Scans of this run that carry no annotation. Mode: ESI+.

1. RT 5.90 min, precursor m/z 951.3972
484.184/1|484.687/1|951.397/100

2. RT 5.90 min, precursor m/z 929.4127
155.071/88|173.082/40|217.108/100|218.111/12|219.077/68|261.134/33|281.114/30|325.141/15|389.180/19|391.149/12|433.207/95|434.210/20|435.176/27|477.233/13|607.250/11|649.306/48|650.310/12|929.411/49

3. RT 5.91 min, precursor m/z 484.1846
111.044/17|145.018/20|155.071/80|156.073/11|163.027/26|173.083/10|181.037/7|217.105/11|219.078/64|251.081/78|254.097/8|273.065/61|274.067/11|291.076/33|292.082/9|317.089/10|361.121/26|484.183/100

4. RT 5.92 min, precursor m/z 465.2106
101.060/11|111.044/18|127.074/11|155.071/100|173.082/33|174.084/7|175.050/11|199.096/11|201.064/8|208.103/26|217.109/25|218.109/9|219.077/52|220.078/13|240.107/25|261.135/9|325.137/9|433.206/9

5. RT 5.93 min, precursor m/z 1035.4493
219.071/1|367.151/1|405.073/1|433.219/1|477.238/2|496.788/1|722.802/1|759.178/1|951.388/4|952.395/1|988.758/1|1025.101/1|1030.213/1|1031.416/5|1032.422/7|1033.433/4|1033.937/2|1035.450/100

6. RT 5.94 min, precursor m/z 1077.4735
149.071/29|155.070/55|173.082/26|193.095/29|217.108/43|219.077/30|259.107/30|261.134/24|281.114/22|321.142/17|365.170/87|409.197/19|433.209/51|435.177/19|581.272/45|649.302/18|797.372/24|1077.472/100

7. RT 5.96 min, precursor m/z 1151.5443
133.086/1|155.072/2|173.082/1|181.085/1|217.108/3|218.110/1|261.132/2|390.182/1|434.209/2|821.369/1|887.386/1|1130.560/3|1131.566/2|1146.576/1|1147.593/4|1148.588/3|1149.595/1|1151.545/100

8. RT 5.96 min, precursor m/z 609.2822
100.053/7|111.044/15|155.071/80|173.082/19|208.102/8|217.108/15|261.134/7|296.153/11|316.151/7|382.188/6|404.203/10|490.242/6|512.754/6|598.293/11|598.792/12|606.269/6|606.766/5|609.280/100

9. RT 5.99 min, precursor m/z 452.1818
111.045/10|145.018/15|155.072/100|156.074/11|163.029/14|173.082/7|236.082/8|251.082/63|255.055/8|273.065/41|291.076/20|317.092/7|322.118/10|361.118/30|362.121/7|430.169/19|430.669/9|452.182/44

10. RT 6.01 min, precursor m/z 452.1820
111.045/12|127.076/6|145.018/13|155.072/100|156.075/8|163.029/11|173.082/9|236.082/11|251.082/57|252.086/6|255.056/9|273.066/36|291.076/20|322.120/10|361.119/22|430.168/18|430.670/8|452.182/47

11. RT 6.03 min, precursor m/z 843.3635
155.071/1|156.069/1|167.095/1|173.082/1|193.096/1|217.107/2|218.106/1|259.104/1|311.128/1|321.141/1|349.177/1|411.160/1|417.215/1|433.206/1|434.229/1|539.207/1|822.382/1|843.363/100

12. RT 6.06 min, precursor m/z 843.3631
123.090/2|129.055/3|142.938/4|155.071/4|173.078/4|187.092/2|217.110/7|219.079/2|306.849/3|311.126/20|312.130/2|329.134/2|345.060/2|626.200/2|697.344/3|702.767/2|706.271/3|843.363/100

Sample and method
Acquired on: maXis
Study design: Background analysis of catchall buccal swabs, run without human sample material, to characterise chemical background from the swab itself. Swab extracts and zero-volume injections were analysed by positive-mode LC-MS/MS.
Sample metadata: run type: blank; method: C18 reversed phase, positive mode, LC-MS/MS, maXis Impact
Dataset: Swab background analysis of catchall buccal swabs
Keywords: Swab background
